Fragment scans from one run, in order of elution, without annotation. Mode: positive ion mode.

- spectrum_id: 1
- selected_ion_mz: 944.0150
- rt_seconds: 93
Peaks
> 133.981 [66%]
> 140.031 [60%]
> 390.397 [68%]
> 514.625 [53%]
> 554.142 [66%]
> 583.769 [65%]
> 639.048 [69%]
> 658.486 [74%]
> 689.588 [81%]
> 738.938 [59%]
> 761.359 [75%]
> 785.125 [59%]
> 827.570 [91%]
> 882.798 [87%]
> 887.539 [100%]
> 918.747 [60%]
> 922.000 [62%]
> 934.377 [90%]
//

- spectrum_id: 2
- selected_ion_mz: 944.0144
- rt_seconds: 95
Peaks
> 384.205 [82%]
> 422.738 [69%]
> 527.198 [84%]
> 603.121 [61%]
> 641.414 [79%]
> 657.572 [57%]
> 731.160 [74%]
> 765.091 [66%]
> 770.002 [64%]
> 792.315 [70%]
> 849.716 [100%]
> 850.609 [79%]
> 866.623 [87%]
> 885.661 [70%]
> 923.003 [59%]
//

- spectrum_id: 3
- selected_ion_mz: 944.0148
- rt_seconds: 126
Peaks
> 430.831 [80%]
> 567.152 [55%]
> 587.660 [100%]
> 616.162 [84%]
> 621.116 [56%]
> 659.957 [70%]
> 763.842 [64%]
> 841.686 [55%]
> 854.757 [64%]
> 942.287 [56%]
//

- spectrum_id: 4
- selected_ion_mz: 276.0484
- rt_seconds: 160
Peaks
> 124.993 [35%]
> 127.061 [62%]
> 131.084 [45%]
> 143.041 [61%]
> 151.966 [40%]
> 158.979 [100%]
> 160.972 [98%]
> 161.026 [57%]
> 167.915 [46%]
> 170.095 [45%]
> 175.132 [36%]
> 186.025 [64%]
> 191.838 [50%]
> 195.907 [44%]
> 204.038 [51%]
> 204.168 [50%]
> 214.912 [36%]
> 216.958 [44%]
> 219.171 [52%]
> 255.897 [57%]
> 259.320 [44%]
> 274.053 [60%]
//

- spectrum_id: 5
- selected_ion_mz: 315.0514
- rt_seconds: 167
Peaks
> 138.980 [22%]
> 155.997 [33%]
> 160.086 [24%]
> 161.006 [35%]
> 174.017 [24%]
> 198.018 [28%]
> 211.062 [21%]
> 250.903 [34%]
> 254.921 [24%]
> 272.090 [27%]
> 277.068 [24%]
> 291.120 [28%]
> 296.067 [100%]
> 297.074 [32%]
> 304.797 [23%]
> 313.018 [25%]
> 313.218 [23%]
//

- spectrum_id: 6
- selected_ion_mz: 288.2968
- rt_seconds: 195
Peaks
> 130.068 [51%]
> 168.026 [50%]
> 176.985 [54%]
> 183.065 [79%]
> 201.077 [73%]
> 202.090 [50%]
> 216.926 [56%]
> 219.088 [90%]
> 224.099 [60%]
> 227.198 [45%]
> 229.076 [100%]
> 234.154 [46%]
> 237.107 [58%]
> 238.097 [42%]
> 242.104 [49%]
> 246.071 [42%]
> 247.090 [52%]
> 248.085 [42%]
> 258.894 [42%]
> 260.117 [48%]
> 261.095 [44%]
> 278.085 [56%]
//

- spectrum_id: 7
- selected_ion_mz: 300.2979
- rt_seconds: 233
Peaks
> 121.097 [4%]
> 123.120 [4%]
> 135.121 [5%]
> 181.819 [4%]
> 198.178 [6%]
> 211.211 [5%]
> 218.917 [4%]
> 241.078 [4%]
> 247.242 [4%]
> 249.921 [5%]
> 252.273 [12%]
> 253.276 [4%]
> 253.877 [5%]
> 257.980 [5%]
> 262.260 [5%]
> 264.267 [7%]
> 265.258 [4%]
> 265.280 [4%]
> 281.222 [4%]
> 282.235 [4%]
> 282.280 [100%]
> 283.282 [24%]
//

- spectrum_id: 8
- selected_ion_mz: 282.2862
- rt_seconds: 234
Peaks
> 113.093 [33%]
> 143.103 [37%]
> 149.864 [30%]
> 150.134 [32%]
> 151.148 [30%]
> 159.973 [35%]
> 192.166 [32%]
> 197.901 [32%]
> 206.915 [35%]
> 211.204 [29%]
> 218.906 [41%]
> 219.174 [34%]
> 223.891 [39%]
> 242.154 [37%]
> 247.239 [35%]
> 249.145 [31%]
> 251.121 [32%]
> 252.274 [100%]
> 258.882 [33%]
> 262.260 [42%]
> 262.918 [30%]
> 269.096 [32%]
//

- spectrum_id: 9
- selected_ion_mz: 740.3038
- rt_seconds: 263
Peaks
> 212.118 [5%]
> 320.257 [6%]
> 356.057 [100%]
> 356.417 [7%]
> 357.062 [20%]
> 358.056 [63%]
> 359.300 [5%]
> 360.052 [12%]
> 360.323 [6%]
> 407.219 [15%]
> 408.230 [7%]
> 425.243 [5%]
> 452.161 [7%]
> 535.944 [6%]
> 567.337 [6%]
> 614.094 [6%]
> 636.902 [6%]
> 660.069 [7%]
> 683.218 [5%]
> 689.613 [6%]
> 691.302 [6%]
> 716.441 [6%]
//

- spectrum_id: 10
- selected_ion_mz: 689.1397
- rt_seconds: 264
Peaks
> 97.035 [4%]
> 198.977 [4%]
> 259.721 [4%]
> 260.757 [3%]
> 273.806 [4%]
> 295.731 [4%]
> 295.878 [4%]
> 307.226 [5%]
> 313.866 [4%]
> 343.216 [4%]
> 354.924 [4%]
> 355.861 [5%]
> 356.058 [100%]
> 357.058 [34%]
> 358.055 [64%]
> 359.057 [14%]
> 360.055 [8%]
> 407.036 [4%]
> 447.044 [4%]
> 536.981 [4%]
> 602.085 [3%]
> 622.836 [4%]
//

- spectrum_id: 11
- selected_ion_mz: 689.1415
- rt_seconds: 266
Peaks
> 144.927 [3%]
> 211.262 [3%]
> 218.914 [3%]
> 227.087 [3%]
> 236.136 [5%]
> 238.905 [3%]
> 243.298 [3%]
> 258.827 [4%]
> 343.241 [3%]
> 355.415 [3%]
> 356.058 [100%]
> 357.060 [12%]
> 357.390 [3%]
> 357.887 [3%]
> 358.057 [55%]
> 359.064 [11%]
> 360.049 [9%]
> 374.070 [4%]
> 467.329 [4%]
> 583.754 [4%]
> 616.819 [3%]
> 671.923 [3%]
//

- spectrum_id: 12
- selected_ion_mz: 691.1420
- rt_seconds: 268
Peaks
> 111.134 [2%]
> 158.046 [2%]
> 238.207 [2%]
> 247.765 [3%]
> 271.208 [2%]
> 275.844 [3%]
> 300.340 [2%]
> 325.067 [2%]
> 336.752 [2%]
> 347.274 [2%]
> 356.059 [100%]
> 357.060 [25%]
> 358.056 [59%]
> 359.059 [17%]
> 359.111 [2%]
> 360.054 [14%]
> 361.059 [3%]
> 500.831 [2%]
> 573.804 [2%]
> 634.624 [2%]
> 638.012 [2%]
> 648.654 [2%]
//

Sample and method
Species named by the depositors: Homo sapiens
Acquired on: maXis
Study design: Tandem MS dataset of lung samples from cystic fibrosis patients, extracted with ethyl acetate or methanol. The design compares the two extraction solvents across samples.
Preparation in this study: Samples extracted with ethyl acetate or methanol; analysed by LC-MS/MS on a maXis qTOF instrument.
Clinical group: cystic fibrosis
Extract: ethyl acetate
Data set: Lung cysticFibrosis tandemMS
